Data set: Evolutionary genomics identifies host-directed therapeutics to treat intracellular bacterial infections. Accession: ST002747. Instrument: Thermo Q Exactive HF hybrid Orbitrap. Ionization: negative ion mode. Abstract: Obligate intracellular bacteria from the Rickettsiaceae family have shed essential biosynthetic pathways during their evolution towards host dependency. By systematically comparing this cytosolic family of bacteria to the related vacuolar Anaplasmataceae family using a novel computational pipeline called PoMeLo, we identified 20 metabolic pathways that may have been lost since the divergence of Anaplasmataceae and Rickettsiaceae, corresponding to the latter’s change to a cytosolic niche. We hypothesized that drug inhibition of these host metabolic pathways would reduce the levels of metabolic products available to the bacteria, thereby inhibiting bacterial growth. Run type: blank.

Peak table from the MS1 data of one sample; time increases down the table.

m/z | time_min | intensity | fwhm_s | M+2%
331.0002 | 11.18 | 1.0e5 | 7 | -
528.4507 | 11.18 | 8.5e4 | 8 | -
411.1654 | 11.18 | 8.3e4 | 6 | -
293.1953 | 11.18 | 7.4e4 | 6 | -
274.1815 | 11.18 | 6.5e4 | 8 | -
831.6577 | 11.19 | 2.8e5 | 8 | -
873.7042 | 11.19 | 2.0e5 | 5 | -
379.2799 | 11.19 | 2.0e5 | 11 | -
581.5270 | 11.19 | 1.7e5 | 8 | -
426.9823 | 11.19 | 1.6e5 | 5 | -
849.6336 | 11.19 | 1.4e5 | 8 | -
418.3258 | 11.19 | 1.3e5 | 9 | -
383.1750 | 11.19 | 1.1e5 | 11 | -
489.1910 | 11.19 | 1.0e5 | 14 | -
614.3930 | 11.19 | 1.0e5 | 5 | -
616.5427 | 11.19 | 9.2e4 | 6 | -
313.1918 | 11.19 | 8.8e4 | 6 | -
407.1701 | 11.19 | 8.4e4 | 6 | -
391.4309 | 11.19 | 8.0e4 | 5 | -
359.0311 | 11.19 | 6.6e4 | 6 | -
595.5426 | 11.19 | 2.8e5 | 8 | -
1073.8465 | 11.19 | 2.2e5 | 7 | -
350.1254 | 11.19 | 2.1e5 | 7 | -
805.6257 | 11.19 | 1.8e5 | 9 | -
621.4739 | 11.19 | 1.6e5 | 5 | -
455.0138 | 11.19 | 1.5e5 | 8 | -
419.2395 | 11.19 | 1.5e5 | 7 | -
359.1536 | 11.19 | 1.3e5 | 9 | -
473.2425 | 11.19 | 1.3e5 | 10 | -
307.0776 | 11.19 | 1.2e5 | 9 | -
394.1501 | 11.19 | 1.1e5 | 6 | -
706.5589 | 11.19 | 1.1e5 | 7 | -
251.2016 | 11.19 | 1.0e5 | 18 | -
262.9761 | 11.19 | 9.9e4 | 8 | -
369.3011 | 11.19 | 9.8e4 | 10 | -
341.2231 | 11.19 | 9.2e4 | 4 | -
625.4510 | 11.19 | 8.7e4 | 8 | -
303.0072 | 11.19 | 7.9e4 | 4 | -
623.4897 | 11.19 | 7.4e4 | 21 | -
375.1792 | 11.20 | 2.7e5 | 6 | -
440.9978 | 11.20 | 2.3e5 | 6 | -
387.0264 | 11.20 | 1.8e5 | 8 | -
405.2237 | 11.20 | 1.7e5 | 6 | -
516.4062 | 11.20 | 1.6e5 | 8 | -
672.4165 | 11.20 | 1.6e5 | 9 | -
445.2214 | 11.20 | 1.6e5 | 9 | -
348.9661 | 11.20 | 1.5e5 | 7 | -
447.2712 | 11.20 | 1.5e5 | 7 | -
1117.8975 | 11.20 | 1.4e5 | 9 | -
361.9695 | 11.20 | 1.3e5 | 11 | -
987.7927 | 11.20 | 1.2e5 | 12 | -
523.0012 | 11.20 | 1.1e5 | 5 | -
630.3691 | 11.20 | 1.1e5 | 11 | -
412.1223 | 11.20 | 1.1e5 | 14 | -
544.2804 | 11.20 | 1.0e5 | 3 | -
351.1347 | 11.20 | 9.9e4 | 6 | -
383.1437 | 11.20 | 9.6e4 | 9 | -
430.9694 | 11.20 | 9.6e4 | 5 | -
835.6177 | 11.20 | 9.4e4 | 6 | -
555.2194 | 11.20 | 9.2e4 | 4 | -
231.1236 | 11.20 | 8.4e4 | 2 | -
349.2364 | 11.20 | 8.1e4 | 5 | -
515.2581 | 11.20 | 8.0e4 | 4 | -
759.6183 | 11.20 | 7.8e4 | 5 | -
916.7120 | 11.20 | 6.7e4 | 5 | -
1115.8937 | 11.21 | 2.7e5 | 8 | -
623.5741 | 11.21 | 2.7e5 | 8 | -
777.5937 | 11.21 | 2.4e5 | 9 | -
465.3257 | 11.21 | 2.2e5 | 10 | -
421.2030 | 11.21 | 1.6e5 | 5 | -
1101.8781 | 11.21 | 1.3e5 | 9 | -
262.0209 | 11.21 | 1.3e5 | 18 | -
443.2835 | 11.21 | 1.2e5 | 5 | -
519.1494 | 11.21 | 1.2e5 | 10 | -
234.9755 | 11.21 | 1.2e5 | 7 | -
577.4150 | 11.21 | 1.0e5 | 9 | -
298.2469 | 11.21 | 9.3e4 | 7 | -
341.1955 | 11.21 | 9.1e4 | 4 | -
279.1636 | 11.21 | 8.5e4 | 16 | -
390.2948 | 11.21 | 7.9e4 | 8 | -
529.2735 | 11.21 | 6.8e4 | 4 | -
445.3540 | 11.21 | 2.1e5 | 11 | -
375.9851 | 11.21 | 1.8e5 | 7 | -
609.5584 | 11.21 | 1.7e5 | 8 | -
232.9244 | 11.21 | 1.5e5 | 11 | -
381.2312 | 11.21 | 1.1e5 | 6 | -
302.0881 | 11.21 | 1.1e5 | 5 | -
501.2428 | 11.21 | 1.0e5 | 4 | -
463.3094 | 11.21 | 1.0e5 | 9 | -
569.2292 | 11.21 | 9.9e4 | 11 | -
505.3532 | 11.21 | 9.8e4 | 9 | -
311.2059 | 11.21 | 8.1e4 | 9 | -
1060.8342 | 11.21 | 7.7e4 | 6 | -
239.2015 | 11.21 | 6.7e4 | 7 | -
363.2521 | 11.22 | 1.5e5 | 6 | -
289.0872 | 11.22 | 1.4e5 | 9 | -
325.0167 | 11.22 | 1.2e5 | 8 | -
460.3307 | 11.22 | 1.2e5 | 10 | -
833.6604 | 11.22 | 1.0e5 | 8 | -
666.5405 | 11.22 | 8.7e4 | 31 | -
230.0487 | 11.22 | 8.3e4 | 14 | -
474.2372 | 11.22 | 6.6e4 | 3 | -
316.1041 | 11.23 | 1.9e5 | 34 | -
850.6364 | 11.23 | 1.4e5 | 8 | -
763.5781 | 11.23 | 1.0e5 | 13 | -
447.2183 | 11.23 | 8.6e4 | 9 | -
457.9885 | 11.23 | 7.9e4 | 24 | -
381.3739 | 11.24 | 1.3e5 | 9 | -
583.3528 | 11.24 | 8.9e4 | 8 | -
295.2642 | 11.24 | 9.5e4 | 11 | -
285.2709 | 11.24 | 8.6e4 | 13 | -
988.7960 | 11.24 | 8.0e4 | 2 | -
451.3090 | 11.24 | 7.8e4 | 3 | -
1102.8816 | 11.25 | 1.2e5 | 8 | -
328.1685 | 11.26 | 8.0e4 | 16 | -
634.5065 | 11.27 | 7.9e4 | 14 | -
700.4145 | 11.27 | 7.3e4 | 4 | -
288.2926 | 11.28 | 8.0e4 | 17 | -
704.5568 | 11.28 | 7.5e4 | 5 | -
867.6361 | 11.29 | 1.2e5 | 5 | -
945.6525 | 11.29 | 8.7e4 | 7 | -
393.3737 | 11.29 | 8.0e4 | 4 | -
730.3318 | 11.29 | 7.1e4 | 3 | -
824.6181 | 11.29 | 1.1e5 | 16 | -
706.5580 | 11.29 | 9.6e4 | 4 | -
416.0221 | 11.29 | 6.5e4 | 7 | -
678.5407 | 11.30 | 7.2e4 | 5 | -
993.6448 | 11.30 | 6.7e4 | 2 | -
916.6970 | 11.31 | 1.1e5 | 7 | -
920.6058 | 11.31 | 8.4e4 | 8 | -
988.7957 | 11.31 | 6.8e4 | 3 | -
696.4280 | 11.31 | 6.7e4 | 8 | -
795.5968 | 11.32 | 8.0e4 | 20 | -
423.2756 | 11.32 | 7.9e4 | 5 | -
225.1857 | 11.32 | 6.9e4 | 4 | -
626.5100 | 11.32 | 9.0e4 | 4 | -
445.2217 | 11.32 | 8.8e4 | 30 | -
691.5502 | 11.32 | 8.6e4 | 15 | -
946.6554 | 11.33 | 7.9e4 | 9 | -
244.0646 | 11.34 | 2.7e5 | 161 | -
915.6927 | 11.34 | 1.4e5 | 9 | -
991.6427 | 11.34 | 1.3e5 | 8 | -
1035.6922 | 11.34 | 9.1e4 | 4 | -
627.5217 | 11.34 | 7.0e4 | 4 | -
369.1274 | 11.34 | 6.8e4 | 8 | -
941.7870 | 11.34 | 6.5e4 | 2 | -
868.6389 | 11.35 | 1.0e5 | 7 | -
753.5491 | 11.35 | 6.9e4 | 2 | -
988.7028 | 11.35 | 6.9e4 | 5 | -
443.3379 | 11.35 | 7.7e4 | 14 | -
689.5370 | 11.36 | 9.8e4 | 15 | -
369.3011 | 11.36 | 6.8e4 | 11 | -
425.2911 | 11.36 | 1.0e5 | 6 | -
599.5227 | 11.36 | 7.7e4 | 14 | -
627.5521 | 11.37 | 8.2e4 | 13 | -
225.1855 | 11.37 | 8.1e4 | 6 | -
772.3784 | 11.37 | 8.0e4 | 13 | -
394.1749 | 11.37 | 6.5e4 | 13 | -
489.1906 | 11.37 | 7.9e4 | 3 | -
853.6104 | 11.37 | 7.0e4 | 4 | -
402.2941 | 11.37 | 6.6e4 | 5 | -
363.2526 | 11.38 | 6.5e4 | 4 | -
347.1509 | 11.38 | 9.6e4 | 6 | -
806.6278 | 11.39 | 8.2e4 | 5 | -
941.7840 | 11.39 | 7.3e4 | 3 | -
228.2046 | 11.39 | 6.6e4 | 6 | -
869.6355 | 11.40 | 9.0e4 | 11 | -
704.5570 | 11.40 | 7.4e4 | 8 | -
498.3080 | 11.41 | 9.3e4 | 22 | -
663.5211 | 11.41 | 7.7e4 | 2 | -
463.3096 | 11.41 | 7.2e4 | 12 | -
345.1371 | 11.42 | 7.1e4 | 3 | -
873.6122 | 11.42 | 6.6e4 | 2 | -
310.1770 | 11.42 | 6.6e4 | 10 | -
460.3309 | 11.42 | 6.4e4 | 2 | -
662.5381 | 11.42 | 9.6e4 | 10 | -
763.5783 | 11.42 | 7.9e4 | 6 | -
621.4743 | 11.42 | 6.8e4 | 2 | -
988.7009 | 11.43 | 7.1e4 | 5 | -
301.7949 | 11.43 | 2.3e5 | 4 | -
423.2759 | 11.43 | 8.8e4 | 26 | -
939.7056 | 11.44 | 9.3e4 | 11 | -
416.0219 | 11.44 | 8.2e4 | 2 | -
457.9888 | 11.44 | 8.1e4 | 2 | -
911.6833 | 11.44 | 7.5e4 | 13 | -
853.6102 | 11.44 | 6.8e4 | 2 | -
987.6993 | 11.44 | 9.7e4 | 37 | -
962.7174 | 11.44 | 7.0e4 | 3 | -
370.2442 | 11.45 | 8.6e4 | 8 | -
361.1259 | 11.45 | 7.9e4 | 10 | -
874.7077 | 11.45 | 7.3e4 | 4 | -
408.1910 | 11.45 | 6.7e4 | 4 | -
1077.8258 | 11.46 | 8.7e4 | 12 | -
528.4510 | 11.47 | 6.8e4 | 9 | -
433.2554 | 11.47 | 6.5e4 | 4 | -
390.2945 | 11.47 | 9.5e4 | 10 | -
921.7156 | 11.49 | 7.5e4 | 3 | -
295.2642 | 11.49 | 6.7e4 | 7 | -
467.3049 | 11.49 | 1.2e5 | 17 | -
678.5408 | 11.49 | 9.7e4 | 7 | -
